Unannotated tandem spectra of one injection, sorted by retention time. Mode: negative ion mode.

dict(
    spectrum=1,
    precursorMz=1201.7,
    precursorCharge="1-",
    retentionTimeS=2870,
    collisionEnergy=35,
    mass_to_charge=[1184.6, 1183.6, 1172.8, 1171.7, 979.5, 968.7, 967.6, 951.5, 799.6, 741.5, 711.5, 574.5, 573.4, 555.5],
    y=[131, 232, 577, 999, 30, 37, 53, 41, 39, 68, 52, 23, 100, 22]
)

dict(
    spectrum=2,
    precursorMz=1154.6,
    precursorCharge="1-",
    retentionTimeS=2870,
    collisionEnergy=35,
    mass_to_charge=[1136.6, 1092.6, 1072.6, 1005.6, 961.6, 958.6, 940.5, 794.5, 598.4, 552.3, 508.5, 473.3, 455.2, 358.1],
    y=[999, 33, 22, 136, 100, 621, 27, 160, 33, 31, 33, 161, 30, 44]
)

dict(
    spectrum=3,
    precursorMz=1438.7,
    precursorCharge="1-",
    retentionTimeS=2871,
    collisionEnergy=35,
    mass_to_charge=[1332.6, 1327.7, 1310.8, 1180.6, 1070.5, 1067.6, 964.4, 907.4, 807.5, 801.5, 744.3, 710.5, 699.5, 547.4],
    y=[168, 22, 22, 204, 65, 999, 32, 65, 752, 22, 46, 22, 31, 49]
)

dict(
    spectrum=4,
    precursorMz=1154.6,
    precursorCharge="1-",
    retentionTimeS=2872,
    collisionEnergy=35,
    mass_to_charge=[1136.6, 1092.6, 1005.6, 961.5, 958.5, 940.5, 923.7, 795.1, 794.4, 680.5, 598.4, 552.2, 473.4, 358.2],
    y=[999, 72, 280, 89, 640, 79, 39, 32, 180, 41, 67, 44, 137, 72]
)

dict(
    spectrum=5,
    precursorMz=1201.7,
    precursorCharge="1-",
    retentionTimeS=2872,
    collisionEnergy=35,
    mass_to_charge=[1184.7, 1183.7, 1172.8, 1171.7, 1010.5, 979.5, 968.5, 967.6, 951.6, 799.6, 741.5, 711.4, 574.5, 573.4],
    y=[139, 279, 554, 999, 35, 24, 58, 67, 25, 38, 69, 48, 24, 92]
)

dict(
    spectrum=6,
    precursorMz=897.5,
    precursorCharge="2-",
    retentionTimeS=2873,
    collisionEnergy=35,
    mass_to_charge=[876.6, 875.9],
    y=[293, 999]
)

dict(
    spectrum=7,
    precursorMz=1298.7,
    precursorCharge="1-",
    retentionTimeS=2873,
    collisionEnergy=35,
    mass_to_charge=[1280.6, 1268.7, 1183.8, 1183.2, 1165.6, 1153.8, 1153.1, 1135.6, 1069.6, 1047.4, 900.8, 836.5, 721.5, 657.3],
    y=[989, 133, 810, 140, 658, 999, 122, 56, 97, 95, 67, 100, 234, 74]
)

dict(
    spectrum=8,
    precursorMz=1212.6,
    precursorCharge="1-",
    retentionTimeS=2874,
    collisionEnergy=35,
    mass_to_charge=[1168.7, 1097.7, 1096.5, 1078.7, 990.6, 982.5, 837.5, 789.4, 772.4, 721.5, 703.6, 635.4, 607.5, 600.4],
    y=[102, 999, 310, 31, 54, 482, 35, 32, 35, 57, 23, 17, 71, 23]
)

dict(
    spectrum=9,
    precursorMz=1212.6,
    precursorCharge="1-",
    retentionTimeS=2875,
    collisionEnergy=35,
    mass_to_charge=[1168.7, 1097.6, 1096.5, 1078.6, 999.6, 990.6, 982.6, 876.5, 837.6, 772.3, 722.5, 721.5, 607.3, 488.4],
    y=[157, 999, 311, 46, 23, 39, 351, 32, 27, 32, 20, 77, 48, 23]
)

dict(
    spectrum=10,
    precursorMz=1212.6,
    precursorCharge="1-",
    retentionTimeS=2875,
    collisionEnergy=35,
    mass_to_charge=[1169.6, 1168.7, 1098.5, 1097.6, 1096.5, 1078.6, 990.6, 983.5, 982.5, 837.5, 789.4, 772.4, 721.5, 607.5],
    y=[58, 44, 443, 999, 335, 29, 30, 125, 291, 37, 35, 34, 47, 47]
)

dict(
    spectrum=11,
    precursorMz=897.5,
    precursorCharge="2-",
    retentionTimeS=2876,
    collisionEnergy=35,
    mass_to_charge=[876.1],
    y=[999]
)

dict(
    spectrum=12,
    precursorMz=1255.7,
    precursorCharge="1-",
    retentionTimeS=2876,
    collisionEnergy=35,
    mass_to_charge=[1237.6, 1220.8, 1124.5, 1028.5, 1010.6, 930.6, 835.5, 799.5],
    y=[999, 14, 14, 40, 320, 103, 14, 30]
)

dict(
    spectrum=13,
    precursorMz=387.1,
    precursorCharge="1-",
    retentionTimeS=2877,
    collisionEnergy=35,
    mass_to_charge=[369.1, 344.0, 343.1, 341.1, 160.9],
    y=[62, 11, 13, 999, 16]
)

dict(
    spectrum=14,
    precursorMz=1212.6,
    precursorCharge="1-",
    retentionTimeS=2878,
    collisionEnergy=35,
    mass_to_charge=[1168.6, 1097.6, 1096.7, 990.6, 982.6, 876.7, 867.5, 837.4, 789.5, 772.4, 722.4, 721.4, 607.4, 477.5],
    y=[148, 999, 497, 70, 548, 21, 22, 78, 35, 41, 24, 54, 76, 25]
)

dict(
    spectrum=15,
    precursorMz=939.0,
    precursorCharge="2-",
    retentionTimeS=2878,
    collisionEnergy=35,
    mass_to_charge=[1569.9, 1459.8, 1458.8, 1439.7, 1438.7, 930.9, 918.7, 918.0, 793.7, 785.7, 784.8, 776.2, 654.2, 439.4],
    y=[200, 353, 233, 187, 200, 341, 741, 505, 908, 312, 999, 776, 192, 221]
)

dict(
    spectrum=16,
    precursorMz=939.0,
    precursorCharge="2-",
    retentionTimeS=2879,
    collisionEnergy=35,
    mass_to_charge=[1763.0, 1762.0, 1571.0, 1569.9, 1460.1, 1458.8, 1438.6, 930.7, 918.3, 794.2, 793.6, 784.7, 776.3, 439.5],
    y=[137, 163, 143, 266, 291, 435, 351, 238, 999, 225, 712, 839, 925, 213]
)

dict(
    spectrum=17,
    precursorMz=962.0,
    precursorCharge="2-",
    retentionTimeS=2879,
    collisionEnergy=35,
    mass_to_charge=[1867.3, 1864.3, 1776.8, 1620.5, 940.7, 924.3, 866.4, 852.7, 821.8, 589.5, 442.3, 320.4],
    y=[67, 151, 272, 216, 999, 266, 88, 531, 229, 425, 161, 182]
)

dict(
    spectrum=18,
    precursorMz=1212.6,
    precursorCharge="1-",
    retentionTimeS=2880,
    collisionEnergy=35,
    mass_to_charge=[1169.6, 1168.6, 1098.7, 1097.6, 1096.6, 990.5, 983.5, 982.5, 837.6, 789.5, 772.4, 722.6, 721.5, 607.4],
    y=[67, 109, 337, 999, 305, 37, 146, 349, 26, 40, 35, 31, 44, 43]
)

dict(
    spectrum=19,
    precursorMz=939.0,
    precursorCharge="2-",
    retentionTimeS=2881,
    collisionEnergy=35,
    mass_to_charge=[1459.9, 1458.9, 1438.7, 930.8, 918.8, 918.0, 794.3, 793.6, 785.2, 784.6, 776.3, 767.7, 683.5, 439.5],
    y=[346, 520, 278, 371, 999, 611, 533, 608, 741, 355, 959, 246, 202, 287]
)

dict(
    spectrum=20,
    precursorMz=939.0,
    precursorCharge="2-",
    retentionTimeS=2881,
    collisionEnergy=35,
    mass_to_charge=[1762.0, 1459.9, 1458.8, 1438.8, 930.8, 918.8, 918.1, 793.8, 785.2, 784.5, 776.3, 683.6, 654.1, 439.4],
    y=[176, 257, 675, 310, 268, 488, 710, 999, 697, 388, 614, 174, 212, 276]
)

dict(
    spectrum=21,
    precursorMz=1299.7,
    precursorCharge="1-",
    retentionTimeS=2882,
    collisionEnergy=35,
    mass_to_charge=[1281.6, 1255.6, 1233.6, 1184.5, 1165.6, 1154.6, 1153.6, 1069.7, 1069.0, 1051.5, 1047.6, 1039.7, 837.5, 721.5],
    y=[53, 66, 20, 999, 79, 29, 128, 315, 27, 48, 25, 65, 21, 21]
)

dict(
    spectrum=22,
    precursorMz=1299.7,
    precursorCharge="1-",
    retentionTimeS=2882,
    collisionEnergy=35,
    mass_to_charge=[1281.6, 1256.7, 1255.7, 1185.6, 1184.7, 1184.0, 1166.7, 1165.7, 1154.6, 1153.6, 1070.6, 1069.6, 1040.6, 1039.5],
    y=[63, 41, 82, 520, 999, 276, 45, 87, 100, 121, 174, 373, 43, 71]
)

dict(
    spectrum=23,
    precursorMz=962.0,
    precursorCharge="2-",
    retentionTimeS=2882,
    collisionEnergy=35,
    mass_to_charge=[1915.1, 1861.4, 1556.6, 952.3, 941.5, 927.2, 905.5, 875.8, 832.0, 775.6, 757.1, 696.5, 591.4, 333.6],
    y=[110, 144, 86, 454, 495, 365, 537, 472, 265, 254, 579, 349, 999, 77]
)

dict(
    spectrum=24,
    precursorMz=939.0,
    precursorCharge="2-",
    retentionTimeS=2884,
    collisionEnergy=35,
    mass_to_charge=[1761.8, 1459.8, 1458.8, 1439.7, 1438.7, 930.7, 918.4, 794.7, 793.8, 785.6, 784.8, 776.3, 767.3, 439.4],
    y=[188, 367, 332, 189, 250, 321, 999, 218, 808, 277, 851, 812, 203, 269]
)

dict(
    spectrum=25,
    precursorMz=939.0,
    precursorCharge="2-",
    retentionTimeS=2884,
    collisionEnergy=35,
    mass_to_charge=[1761.8, 1570.9, 1459.9, 1458.8, 1439.8, 1438.7, 930.8, 918.3, 793.8, 784.8, 776.2, 767.2, 683.5, 439.5],
    y=[155, 115, 260, 453, 156, 205, 203, 999, 968, 696, 765, 253, 149, 207]
)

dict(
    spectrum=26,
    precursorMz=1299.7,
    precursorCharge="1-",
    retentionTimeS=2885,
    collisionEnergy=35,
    mass_to_charge=[1281.7, 1269.7, 1255.7, 1184.6, 1183.7, 1165.6, 1153.6, 1069.6, 1051.5, 1047.7, 1039.6, 1021.6, 837.5, 721.4],
    y=[64, 28, 88, 999, 151, 90, 149, 371, 47, 20, 95, 21, 23, 20]
)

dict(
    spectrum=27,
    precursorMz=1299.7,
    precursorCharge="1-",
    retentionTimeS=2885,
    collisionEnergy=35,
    mass_to_charge=[1281.6, 1255.7, 1185.7, 1184.7, 1183.8, 1166.7, 1165.7, 1154.7, 1153.6, 1070.7, 1069.6, 1051.6, 1040.6, 1039.6],
    y=[66, 57, 517, 999, 184, 51, 68, 90, 117, 165, 344, 47, 44, 73]
)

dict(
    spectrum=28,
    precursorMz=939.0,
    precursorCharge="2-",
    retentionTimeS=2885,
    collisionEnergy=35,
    mass_to_charge=[1459.8, 1458.9, 1439.7, 1438.7, 931.3, 919.3, 918.4, 793.9, 785.8, 784.9, 777.2, 776.3, 767.4, 439.4],
    y=[247, 218, 250, 198, 319, 419, 881, 999, 299, 715, 182, 723, 173, 223]
)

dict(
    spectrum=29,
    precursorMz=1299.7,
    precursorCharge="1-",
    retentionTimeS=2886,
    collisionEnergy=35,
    mass_to_charge=[1281.8, 1281.1, 1269.4, 1255.8, 1237.7, 1225.7, 1184.7, 1184.0, 1165.6, 1154.7, 1153.6, 1069.5, 1051.6, 1039.6],
    y=[54, 23, 23, 90, 25, 20, 999, 247, 101, 19, 200, 422, 50, 120]
)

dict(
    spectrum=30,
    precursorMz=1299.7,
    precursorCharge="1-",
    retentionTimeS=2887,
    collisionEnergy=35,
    mass_to_charge=[1281.6, 1256.7, 1255.6, 1185.6, 1184.7, 1184.1, 1166.6, 1165.6, 1154.7, 1153.6, 1070.6, 1069.6, 1040.6, 1039.6],
    y=[49, 61, 60, 592, 999, 436, 56, 100, 100, 149, 166, 348, 44, 95]
)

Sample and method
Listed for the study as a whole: food metagenome, blank sample
Instrument: LTQ-FT (Thermo Fisher Scientific)
Sample: organism: food metagenome; food: Lactic acid bacteria beverages
Title: Untargeted metabolome analysis of foods using LC-MS (1)
